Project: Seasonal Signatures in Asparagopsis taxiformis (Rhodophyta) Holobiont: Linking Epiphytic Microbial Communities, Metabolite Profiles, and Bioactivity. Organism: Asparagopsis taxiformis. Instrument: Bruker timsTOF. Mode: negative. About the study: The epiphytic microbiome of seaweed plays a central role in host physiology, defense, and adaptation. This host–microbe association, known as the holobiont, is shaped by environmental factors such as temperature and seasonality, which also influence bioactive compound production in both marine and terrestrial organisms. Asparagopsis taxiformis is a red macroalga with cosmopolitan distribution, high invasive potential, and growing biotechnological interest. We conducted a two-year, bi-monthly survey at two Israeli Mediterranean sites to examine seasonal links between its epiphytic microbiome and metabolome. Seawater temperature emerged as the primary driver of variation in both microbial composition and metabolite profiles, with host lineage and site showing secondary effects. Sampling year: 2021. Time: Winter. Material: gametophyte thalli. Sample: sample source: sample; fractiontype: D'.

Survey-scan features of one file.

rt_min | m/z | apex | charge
0.16 | 394.8506 | 1.2e3 | -
0.50 | 369.8357 | 1.9e3 | -
0.53 | 402.7693 | 2.2e3 | -
0.53 | 200.8758 | 1.9e3 | -
0.56 | 255.2334 | 1.6e3 | -
0.58 | 304.7862 | 1.7e3 | -
0.60 | 267.8206 | 2.3e3 | -
0.60 | 265.8221 | 1.7e3 | -
0.66 | 444.6757 | 1.5e3 | -
0.66 | 448.6718 | 1.3e3 | -
0.68 | 446.6732 | 1.9e3 | -
0.69 | 215.8491 | 1.4e3 | -
0.73 | 263.8355 | 1.8e3 | -
0.76 | 358.8221 | 1.8e3 | -
0.76 | 252.7518 | 1.6e3 | -
0.76 | 200.8378 | 1.3e3 | -
0.78 | 362.8177 | 1.6e3 | -
0.80 | 264.9088 | 1.6e3 | -
0.81 | 230.8487 | 1.7e3 | -
0.81 | 216.8916 | 1.4e3 | -
0.81 | 158.9442 | 1.4e3 | -
0.81 | 250.7538 | 1.3e3 | -
0.83 | 400.8683 | 1.8e3 | -
0.83 | 312.9145 | 1.7e3 | -
0.85 | 224.9166 | 1.8e3 | -
0.87 | 164.8995 | 1.4e3 | -
0.88 | 144.9754 | 1.0e3 | -
0.94 | 260.8929 | 2.0e3 | -
0.99 | 100.9862 | 2.0e3 | -
0.99 | 220.9000 | 1.4e3 | -
1.00 | 256.9030 | 1.6e3 | -
1.02 | 198.9184 | 1.7e3 | -
1.06 | 194.9063 | 2.2e3 | -
1.23 | 350.7348 | 1.4e3 | -
1.31 | 255.2330 | 1.4e3 | -
1.43 | 369.8351 | 1.3e3 | -
1.47 | 256.9021 | 1.4e3 | -
1.54 | 280.8740 | 1.4e3 | -
1.55 | 350.7345 | 1.4e3 | -
1.59 | 388.8347 | 1.6e3 | -
1.60 | 202.9877 | 1.8e3 | -
1.64 | 244.8274 | 1.0e3 | -
1.66 | 322.8630 | 1.8e3 | -
1.66 | 235.9054 | 1.7e3 | -
1.66 | 362.8186 | 1.2e3 | -
1.69 | 344.7410 | 1.2e3 | -
1.71 | 116.9507 | 1.9e3 | -
1.71 | 198.9541 | 1.4e3 | -
1.74 | 346.8467 | 1.4e3 | -
1.78 | 262.9082 | 1.1e3 | -
1.81 | 306.8978 | 1.3e3 | -
1.83 | 256.8918 | 2.1e3 | -
1.93 | 280.8735 | 1.4e3 | -
1.98 | 198.9540 | 1.2e3 | -
2.02 | 369.8354 | 1.4e3 | -
2.09 | 428.8280 | 1.1e3 | -
2.10 | 264.9259 | 1.5e3 | -
2.19 | 346.8468 | 1.5e3 | -
2.22 | 294.9042 | 1.4e3 | -
2.24 | 182.8252 | 1.4e3 | -
2.41 | 256.9023 | 1.2e3 | -
2.43 | 306.8976 | 1.6e3 | -
2.43 | 369.8349 | 1.5e3 | -
2.45 | 182.8250 | 1.3e3 | -
2.55 | 235.9052 | 1.4e3 | -
2.70 | 260.8922 | 1.3e3 | -
2.82 | 388.8356 | 1.4e3 | -
2.91 | 198.9182 | 1.8e3 | -
2.94 | 400.8685 | 1.3e3 | -
3.15 | 260.8926 | 1.6e3 | -
3.37 | 198.9184 | 1.2e3 | -
3.42 | 280.8755 | 1.1e3 | -
3.46 | 264.9263 | 1.3e3 | -
3.49 | 346.8475 | 1.5e3 | -
3.54 | 434.8439 | 1.3e3 | -
3.66 | 246.9294 | 1.2e3 | -
3.72 | 198.9181 | 1.6e3 | -
3.75 | 306.8982 | 1.5e3 | -
3.75 | 244.9065 | 1.1e3 | -
3.77 | 140.9784 | 1.3e3 | -
3.77 | 452.8115 | 1.2e3 | -
3.82 | 162.9017 | 1.2e3 | -
3.82 | 310.8775 | 1.2e3 | -
4.01 | 270.9429 | 1.6e3 | -
4.06 | 452.8112 | 1.6e3 | -
4.06 | 306.8975 | 1.5e3 | -
4.18 | 420.6763 | 2.2e3 | -
4.18 | 416.6807 | 2.1e3 | -
4.25 | 291.8968 | 1.4e3 | -
4.27 | 452.8116 | 1.3e3 | -
4.37 | 464.6665 | 1.4e3 | -
4.39 | 466.6647 | 1.5e3 | -
4.39 | 370.8728 | 1.3e3 | -
4.49 | 296.7605 | 2.2e3 | -
4.51 | 452.8120 | 1.3e3 | -
4.51 | 344.8781 | 1.3e3 | -
4.52 | 510.5879 | 2.2e3 | -
4.52 | 376.9077 | 1.3e3 | -
4.54 | 508.5899 | 1.7e3 | -
4.56 | 306.8980 | 1.5e3 | -
4.59 | 246.9295 | 1.4e3 | -
4.61 | 440.7286 | 2.1e3 | -
4.71 | 291.8962 | 1.5e3 | -
4.71 | 116.9507 | 1.1e3 | -
4.73 | 306.8291 | 1.1e3 | -
4.75 | 304.8321 | 1.8e3 | -
4.75 | 117.9288 | 1.4e3 | -
4.76 | 324.7555 | 1.8e3 | -
4.80 | 318.7613 | 1.6e3 | -
4.80 | 376.9067 | 1.2e3 | -
4.83 | 310.9355 | 1.4e3 | -
4.87 | 500.8152 | 1.8e3 | -
4.87 | 370.8728 | 1.2e3 | -
4.90 | 324.7277 | 1.4e3 | -
4.92 | 224.9162 | 1.6e3 | -
4.97 | 270.9428 | 1.6e3 | -
4.99 | 178.0510 | 1.5e3 | -
5.01 | 376.9068 | 1.3e3 | -
5.04 | 181.1598 | 2.1e3 | -
5.04 | 204.9707 | 1.5e3 | -
5.08 | 439.8629 | 1.8e3 | -
5.14 | 421.8528 | 2.3e3 | -
5.14 | 299.0448 | 1.9e3 | -
5.16 | 118.9116 | 1.7e3 | -
5.18 | 335.0515 | 2.1e3 | -
5.21 | 120.9095 | 1.7e3 | -
5.23 | 228.8332 | 1.7e3 | -
5.29 | 280.9109 | 1.4e3 | -
5.29 | 352.8629 | 1.2e3 | -
5.29 | 407.0166 | 1.1e3 | -
5.31 | 375.6744 | 2.1e3 | -
5.31 | 282.9092 | 1.3e3 | -
5.33 | 301.0521 | 2.2e3 | -
5.33 | 330.8403 | 1.2e3 | -
5.40 | 287.1870 | 2.3e3 | -
5.40 | 144.9650 | 1.7e3 | -
5.40 | 420.7370 | 1.5e3 | -
5.42 | 426.7318 | 2.0e3 | -
5.42 | 546.8253 | 1.6e3 | -
5.60 | 498.6501 | 2.2e3 | -
5.61 | 264.9083 | 1.5e3 | -
5.61 | 496.6525 | 1.4e3 | -
5.68 | 174.8411 | 1.9e3 | -
5.70 | 170.8451 | 2.2e3 | -
5.70 | 214.8353 | 1.7e3 | -
5.70 | 218.8310 | 1.4e3 | -
5.74 | 434.8455 | 2.3e3 | -
5.74 | 534.5702 | 2.2e3 | -
5.74 | 404.8760 | 1.5e3 | -
5.74 | 224.9161 | 1.5e3 | -
5.77 | 246.8985 | 1.6e3 | -
5.79 | 626.6463 | 1.8e3 | -
5.81 | 450.8206 | 1.5e3 | -
5.81 | 676.4958 | 1.5e3 | -
5.81 | 436.8431 | 1.3e3 | -
5.82 | 446.8282 | 1.9e3 | -
5.84 | 291.8964 | 1.7e3 | -
5.86 | 624.6492 | 1.8e3 | -
5.87 | 448.6543 | 2.0e3 | -
5.87 | 204.9709 | 1.9e3 | -
5.87 | 306.8979 | 1.7e3 | -
5.89 | 408.8556 | 1.1e3 | -
5.91 | 546.6527 | 2.3e3 | -
5.94 | 310.9354 | 2.3e3 | -
5.96 | 562.8005 | 1.4e3 | -
5.96 | 286.8911 | 1.2e3 | -
6.00 | 656.5034 | 2.3e3 | -
6.03 | 450.8394 | 1.8e3 | -
6.03 | 397.8606 | 1.2e3 | -
6.05 | 376.9070 | 2.3e3 | -
6.07 | 246.9428 | 1.8e3 | -
6.07 | 214.8346 | 1.7e3 | -
6.07 | 417.8574 | 1.5e3 | -
6.09 | 218.8310 | 1.7e3 | -
6.10 | 500.8155 | 2.1e3 | -
6.14 | 659.5033 | 1.9e3 | -
6.14 | 664.4959 | 1.8e3 | -
6.14 | 286.8909 | 1.6e3 | -
6.15 | 574.5007 | 2.0e3 | -
6.15 | 416.8997 | 1.5e3 | -
6.15 | 264.9087 | 1.2e3 | -
6.17 | 367.8830 | 1.9e3 | -
6.23 | 269.2124 | 2.3e3 | -
6.24 | 546.8252 | 2.2e3 | -
6.24 | 562.7993 | 1.2e3 | -
6.26 | 217.0030 | 1.4e3 | -
6.29 | 540.8154 | 1.6e3 | -
6.29 | 114.9342 | 1.4e3 | -
6.29 | 236.1059 | 1.2e3 | -
6.31 | 458.8281 | 1.2e3 | -
6.35 | 523.9398 | 1.8e3 | -
6.37 | 519.9403 | 2.0e3 | -
6.37 | 401.8714 | 1.3e3 | -
6.38 | 776.4085 | 2.3e3 | -
6.38 | 244.8281 | 1.7e3 | -
6.38 | 344.8783 | 1.6e3 | -
6.43 | 244.8751 | 1.5e3 | -
6.45 | 241.2175 | 2.0e3 | -
6.47 | 611.0139 | 1.8e3 | -
6.47 | 184.9680 | 1.7e3 | -
6.49 | 676.5143 | 2.3e3 | -
6.51 | 182.9304 | 1.4e3 | -
6.53 | 522.8068 | 2.0e3 | -
6.53 | 387.2537 | 1.4e3 | -
6.55 | 477.9550 | 2.2e3 | -
6.61 | 465.0922 | 2.2e3 | -
6.63 | 467.0905 | 2.2e3 | -
6.63 | 473.0734 | 2.1e3 | -
6.63 | 429.1558 | 1.5e3 | -
6.63 | 423.1401 | 1.4e3 | -
6.66 | 119.0504 | 2.3e3 | -
6.66 | 447.1667 | 1.6e3 | -
6.70 | 533.9048 | 1.6e3 | -
6.72 | 378.8653 | 1.7e3 | -
6.74 | 394.8519 | 2.0e3 | -
6.74 | 184.9279 | 1.5e3 | -
6.75 | 546.8259 | 2.1e3 | -
6.75 | 554.7321 | 1.4e3 | -
6.77 | 462.6693 | 1.9e3 | -
6.77 | 392.8555 | 1.4e3 | -
6.77 | 288.8885 | 1.3e3 | -
6.81 | 244.8282 | 2.0e3 | -
6.83 | 144.9648 | 1.5e3 | -
6.83 | 562.8013 | 1.2e3 | -
6.86 | 347.8871 | 1.4e3 | -
6.86 | 416.8998 | 1.4e3 | -
6.87 | 704.9178 | 1.5e3 | -
6.89 | 351.1615 | 1.8e3 | -
6.89 | 170.8452 | 1.4e3 | -
6.91 | 457.1255 | 2.1e3 | -
6.95 | 268.9471 | 2.3e3 | -
6.95 | 601.7880 | 2.1e3 | -
6.97 | 184.9683 | 1.7e3 | -
6.97 | 434.8479 | 1.6e3 | -
6.97 | 288.8879 | 1.4e3 | -
7.02 | 184.8231 | 1.7e3 | -
7.02 | 342.9378 | 1.3e3 | -
7.02 | 367.8831 | 1.1e3 | -
7.04 | 337.1664 | 2.3e3 | -
7.06 | 434.8530 | 1.6e3 | -
7.09 | 642.7281 | 2.2e3 | -
7.11 | 180.8271 | 1.7e3 | -
7.15 | 573.0708 | 2.2e3 | -
7.15 | 471.1413 | 2.0e3 | -
7.17 | 714.9289 | 1.9e3 | -
7.23 | 144.9649 | 1.4e3 | -
7.23 | 416.8993 | 1.3e3 | -
7.25 | 409.2634 | 1.3e3 | -
7.27 | 429.2471 | 1.4e3 | -
7.29 | 295.2284 | 2.3e3 | -
7.29 | 460.6710 | 1.3e3 | -
7.34 | 244.8755 | 1.4e3 | -
7.38 | 299.2598 | 1.5e3 | -
7.38 | 458.8281 | 1.4e3 | -
7.40 | 379.1925 | 1.6e3 | -
7.52 | 606.9990 | 2.2e3 | -
7.54 | 174.8415 | 1.4e3 | -
7.55 | 443.1425 | 1.6e3 | -
7.57 | 718.3145 | 1.2e3 | -
7.64 | 297.2442 | 2.3e3 | -
7.64 | 392.8556 | 1.9e3 | -
7.68 | 458.6733 | 2.2e3 | -
7.68 | 222.9155 | 1.4e3 | -
7.70 | 462.6693 | 1.9e3 | -
7.70 | 288.8887 | 1.4e3 | -
7.71 | 118.9519 | 1.3e3 | -
7.73 | 458.8282 | 1.3e3 | -
7.75 | 184.9685 | 1.2e3 | -
7.80 | 443.1290 | 2.2e3 | -
7.91 | 138.9106 | 1.3e3 | -
7.95 | 419.2809 | 2.0e3 | -
7.95 | 460.6709 | 1.3e3 | -
7.98 | 367.1641 | 1.2e3 | -
8.03 | 154.9475 | 1.1e3 | -
8.06 | 277.2178 | 2.0e3 | -
8.10 | 575.2055 | 1.5e3 | -
8.15 | 331.2892 | 1.3e3 | -
8.20 | 180.9264 | 1.7e3 | -
8.26 | 639.0252 | 2.2e3 | -
8.28 | 118.9272 | 1.2e3 | -
8.30 | 535.2122 | 2.1e3 | -
8.36 | 443.1416 | 2.1e3 | -
8.38 | 321.2062 | 1.3e3 | -
8.40 | 433.3323 | 1.6e3 | -
8.57 | 144.9651 | 1.7e3 | -
8.57 | 118.9268 | 1.2e3 | -
8.66 | 156.9552 | 1.6e3 | -
8.70 | 327.1800 | 2.2e3 | -
8.72 | 511.2517 | 1.7e3 | -
8.74 | 430.2500 | 2.2e3 | -
8.74 | 447.2571 | 1.6e3 | -
8.74 | 170.8452 | 1.3e3 | -
8.74 | 184.8637 | 1.3e3 | -
8.78 | 365.2188 | 1.6e3 | -
8.78 | 367.1633 | 1.6e3 | -
8.87 | 305.2492 | 1.7e3 | -
8.87 | 368.3172 | 1.1e3 | -
8.90 | 521.2193 | 1.7e3 | -
8.92 | 369.2808 | 2.3e3 | -
8.92 | 489.1916 | 2.0e3 | -
8.96 | 116.9726 | 2.3e3 | -
8.98 | 495.3672 | 1.7e3 | -
8.98 | 355.3216 | 1.7e3 | -
9.01 | 411.1697 | 1.7e3 | -
9.01 | 666.2392 | 1.4e3 | -
9.04 | 425.1853 | 1.2e3 | -
9.06 | 470.2614 | 1.4e3 | -
9.11 | 475.2535 | 1.4e3 | -
9.11 | 357.3195 | 1.4e3 | -
9.19 | 363.2522 | 1.9e3 | -
9.19 | 236.1059 | 1.4e3 | -
9.24 | 740.6410 | 1.8e3 | -
9.24 | 405.0376 | 1.5e3 | -
9.29 | 682.3327 | 1.9e3 | -
9.29 | 391.0216 | 1.9e3 | -
9.29 | 305.0035 | 1.8e3 | -
9.29 | 406.2886 | 1.6e3 | -
9.32 | 556.3015 | 2.2e3 | -
9.32 | 332.2960 | 1.6e3 | -
9.32 | 536.2953 | 1.3e3 | -
9.34 | 456.2710 | 2.2e3 | -
9.34 | 599.5448 | 1.9e3 | -
9.37 | 140.9380 | 1.5e3 | -
9.39 | 667.3070 | 1.8e3 | -
9.39 | 487.1942 | 1.7e3 | -
9.39 | 818.5649 | 1.2e3 | -
9.41 | 836.5606 | 1.4e3 | -
9.41 | 170.8454 | 1.1e3 | -
9.46 | 816.5929 | 1.6e3 | -
9.48 | 817.5601 | 1.9e3 | -
9.48 | 435.2969 | 1.7e3 | -
9.56 | 581.4346 | 2.2e3 | -
9.56 | 357.3195 | 1.1e3 | -
9.59 | 652.2853 | 2.0e3 | -
9.59 | 158.1268 | 1.7e3 | -
9.66 | 328.2857 | 2.2e3 | -
9.69 | 471.2731 | 1.6e3 | -
9.72 | 411.2581 | 1.8e3 | -
9.72 | 236.1056 | 1.4e3 | -
9.72 | 755.5667 | 1.4e3 | -
9.75 | 625.5591 | 2.2e3 | -
9.75 | 236.9166 | 2.1e3 | -
9.75 | 417.2010 | 1.8e3 | -
9.75 | 648.3111 | 1.3e3 | -
9.78 | 221.1548 | 2.1e3 | -
9.78 | 595.3798 | 1.7e3 | -
9.78 | 419.1987 | 1.4e3 | -
9.81 | 459.3276 | 1.8e3 | -
9.93 | 456.2701 | 2.1e3 | -
9.93 | 560.2782 | 2.0e3 | -
9.93 | 563.2490 | 1.7e3 | -
9.96 | 461.3634 | 1.4e3 | -
9.99 | 703.2993 | 1.9e3 | -
9.99 | 812.5185 | 1.2e3 | -
10.04 | 864.5249 | 1.7e3 | -
10.04 | 875.5637 | 1.4e3 | -
10.06 | 888.5754 | 2.2e3 | 1
10.06 | 406.2887 | 2.1e3 | -
10.12 | 850.5054 | 1.8e3 | -
10.12 | 720.3220 | 1.7e3 | -
10.15 | 465.3079 | 2.2e3 | -
10.15 | 840.4774 | 2.1e3 | -
10.15 | 804.5000 | 1.6e3 | -
10.18 | 580.4951 | 2.3e3 | -
10.18 | 594.5107 | 1.9e3 | -
10.18 | 570.4668 | 1.6e3 | -
10.21 | 673.2956 | 1.7e3 | -
10.27 | 411.1701 | 2.0e3 | -
10.39 | 697.6532 | 2.2e3 | -
10.39 | 505.3318 | 1.4e3 | -
10.45 | 144.9649 | 2.3e3 | -
10.45 | 697.6190 | 1.7e3 | -
10.49 | 517.2840 | 2.1e3 | -
10.49 | 367.2627 | 1.7e3 | -
10.49 | 556.3022 | 1.7e3 | -
10.49 | 735.4464 | 1.6e3 | -
10.49 | 641.3055 | 1.3e3 | -
10.49 | 130.9927 | 1.2e3 | -
10.52 | 843.5834 | 2.3e3 | 1
10.52 | 171.1387 | 1.4e3 | -
10.52 | 751.4788 | 1.3e3 | -
10.58 | 817.5586 | 1.4e3 | -
10.61 | 101.9338 | 1.8e3 | -
10.61 | 487.3643 | 1.2e3 | -
10.64 | 841.6038 | 2.3e3 | 1
10.64 | 729.4361 | 2.0e3 | -
10.64 | 277.1827 | 1.4e3 | -
10.67 | 536.3817 | 2.0e3 | -
10.67 | 174.8411 | 1.8e3 | -
10.67 | 279.2334 | 1.4e3 | -
10.70 | 819.3121 | 2.3e3 | -
10.70 | 239.0605 | 2.0e3 | -
10.70 | 691.2867 | 1.8e3 | -
10.70 | 605.4464 | 1.7e3 | -
10.70 | 523.3353 | 1.2e3 | -
10.70 | 979.6115 | 1.1e3 | -
10.74 | 645.5134 | 2.0e3 | -
10.74 | 363.1850 | 2.0e3 | -
10.74 | 404.3279 | 1.6e3 | -
10.74 | 345.2837 | 1.4e3 | -
